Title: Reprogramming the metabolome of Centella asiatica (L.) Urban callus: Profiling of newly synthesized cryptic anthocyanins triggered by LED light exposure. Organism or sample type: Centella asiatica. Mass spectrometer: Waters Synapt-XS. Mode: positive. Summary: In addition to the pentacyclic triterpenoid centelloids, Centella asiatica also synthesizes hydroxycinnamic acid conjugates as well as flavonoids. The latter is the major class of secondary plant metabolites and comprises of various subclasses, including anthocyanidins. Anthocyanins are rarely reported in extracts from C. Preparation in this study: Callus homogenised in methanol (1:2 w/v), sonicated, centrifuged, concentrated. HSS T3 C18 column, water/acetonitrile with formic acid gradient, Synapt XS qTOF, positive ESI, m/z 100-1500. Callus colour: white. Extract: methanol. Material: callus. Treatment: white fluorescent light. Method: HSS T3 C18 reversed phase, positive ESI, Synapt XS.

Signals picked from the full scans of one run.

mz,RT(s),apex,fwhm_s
1222.403,590,2.5e2,4
182.066,591,2.1e2,2
737.302,591,1.9e2,4
362.101,591,2.6e2,3
608.440,591,2.0e2,2
737.282,591,2.0e2,2
313.136,591,2.1e2,2
480.290,591,3.4e2,5
621.234,591,2.5e2,3
354.316,591,2.3e2,3
747.239,591,2.0e2,4
720.335,592,4.8e2,5
458.189,592,2.5e2,4
720.375,592,2.0e2,2
690.311,592,3.4e2,3
690.334,592,3.0e2,2
402.214,592,2.3e2,3
411.125,592,2.2e2,3
249.084,593,6.3e2,3
419.226,593,2.8e2,2
750.350,593,5.2e2,2
290.114,593,5.1e2,2
365.195,593,4.3e2,3
371.186,593,2.6e2,2
458.202,593,2.1e2,3
231.070,593,6.5e2,3
750.328,593,4.6e2,3
750.359,593,4.5e2,2
936.424,593,3.9e2,4
419.207,594,3.1e2,2
721.333,594,1.9e2,3
686.339,594,1.9e2,3
181.064,594,2.2e2,3
686.325,594,2.8e2,3
598.307,594,2.2e2,3
402.196,595,2.3e2,3
265.129,595,2.0e2,2
686.311,595,2.0e2,3
688.319,595,3.3e2,4
691.285,595,2.7e2,4
200.006,595,2.7e2,4
598.298,595,2.4e2,3
419.221,595,2.0e2,2
431.268,595,3.8e2,2
171.164,595,2.9e2,1
441.139,595,2.7e2,1
936.435,595,2.1e2,1
688.301,595,3.2e2,4
387.140,595,2.4e2,3
720.318,595,2.1e2,2
750.338,596,3.9e2,2
536.152,596,2.0e2,2
750.363,596,3.1e2,2
187.143,596,3.1e2,14
688.314,596,2.6e2,1
889.273,596,1.9e2,2
548.169,597,4.3e2,5
729.233,597,4.3e2,3
354.317,597,3.4e2,7
429.148,597,1.9e2,3
690.321,597,4.6e2,3
171.165,597,3.0e2,3
505.160,597,2.8e2,2
691.314,598,1.9e2,4
437.267,598,2.9e2,3
483.174,598,2.7e2,2
501.180,598,2.4e2,2
451.155,598,2.1e2,2
457.197,599,3.4e2,3
419.213,599,1.9e2,5
531.199,599,4.6e2,3
452.255,599,2.7e2,3
401.221,599,1.9e2,2
720.322,600,3.4e2,3
588.153,600,2.8e2,2
1151.319,600,2.4e2,3
537.175,601,2.7e2,1
652.478,601,2.1e2,2
588.138,601,2.2e2,1
462.309,601,2.6e2,2
484.296,601,2.3e2,2
273.196,601,2.1e2,2
588.187,601,2.0e2,2
187.146,601,3.2e2,7
537.185,601,2.3e2,3
339.152,602,2.1e2,2
423.129,602,3.9e2,3
617.205,602,5.1e2,2
343.143,602,3.0e2,2
325.135,603,2.7e2,2
548.675,603,2.0e2,2
163.051,603,2.0e2,3
437.147,603,4.2e2,2
452.294,603,3.2e2,1
187.143,603,2.2e2,1
452.287,603,3.9e2,2
195.086,603,3.8e2,2
354.321,603,2.5e2,3
481.155,603,2.2e2,4
617.327,603,1.9e2,2
353.164,604,3.0e2,3
353.172,604,3.5e2,2
720.330,604,2.5e2,2
720.342,604,2.3e2,3
163.054,604,1.9e2,3
194.137,605,2.4e2,1
566.174,605,4.4e2,2
354.309,605,3.4e2,4
341.173,606,2.0e2,3
624.288,606,5.6e2,2
629.238,606,5.0e2,1
656.308,606,3.6e2,1
200.007,606,2.7e2,16
439.195,606,6.3e2,3
434.239,606,4.2e2,2
535.161,606,2.8e2,4
280.124,606,2.6e2,6
656.315,607,4.5e2,3
548.170,607,4.2e2,3
661.267,607,3.9e2,3
365.217,607,3.8e2,2
171.165,607,3.2e2,22
399.201,607,2.9e2,2
375.216,607,6.8e2,1
551.156,607,3.0e2,2
624.278,607,3.5e2,1
551.147,607,2.9e2,3
224.149,607,3.9e2,17
423.131,607,6.9e2,3
887.387,607,2.7e2,1
174.143,607,2.3e2,30
599.184,607,2.3e2,2
229.161,607,2.0e2,4
221.137,608,4.0e2,2
345.198,608,3.1e2,3
177.108,608,2.6e2,4
626.301,608,6.2e2,2
887.368,608,2.5e2,2
371.180,608,2.7e2,3
548.668,608,2.2e2,5
249.135,609,4.2e2,3
691.289,609,2.6e2,2
705.242,609,3.2e2,3
1355.578,609,2.9e2,3
1356.563,609,2.3e2,2
235.117,609,2.0e2,2
1356.511,609,1.9e2,2
667.284,609,6.0e2,2
383.186,609,4.6e2,2
649.275,609,4.3e2,2
330.141,609,4.2e2,2
403.211,609,3.1e2,3
217.105,609,2.8e2,2
1113.507,609,2.4e2,2
1355.539,609,2.4e2,2
705.252,609,2.0e2,2
383.181,610,3.8e2,2
1113.581,610,2.8e2,2
1114.525,610,2.8e2,2
214.106,610,2.8e2,2
650.269,610,1.9e2,2
420.213,610,2.7e2,2
1113.547,610,3.1e2,2
442.312,611,2.1e2,2
280.119,611,2.3e2,2
619.267,611,1.9e2,2
639.195,611,3.9e2,2
535.153,611,3.2e2,6
354.315,611,2.9e2,8
369.160,611,2.4e2,1
548.674,611,2.2e2,3
711.327,612,3.1e2,2
351.147,612,2.5e2,2
369.166,612,3.8e2,1
351.155,613,2.4e2,4
946.438,613,2.4e2,5
343.152,613,3.4e2,2
505.165,613,2.6e2,5
343.143,613,2.2e2,2
186.076,613,2.1e2,1
1083.374,614,3.1e2,2
565.165,614,2.1e2,5
534.199,614,2.0e2,4
527.223,614,2.0e2,3
553.184,614,4.5e2,3
917.441,614,3.1e2,3
918.418,614,1.9e2,2
369.150,614,2.6e2,2
325.135,614,2.3e2,3
371.182,614,2.3e2,5
326.117,614,2.0e2,2
326.102,614,1.9e2,2
1083.409,615,1.9e2,3
917.411,615,3.4e2,2
434.233,615,2.1e2,3
565.174,615,3.4e2,1
633.275,615,3.0e2,2
935.407,615,2.0e2,4
543.327,615,1.9e2,1
935.440,615,2.2e2,2
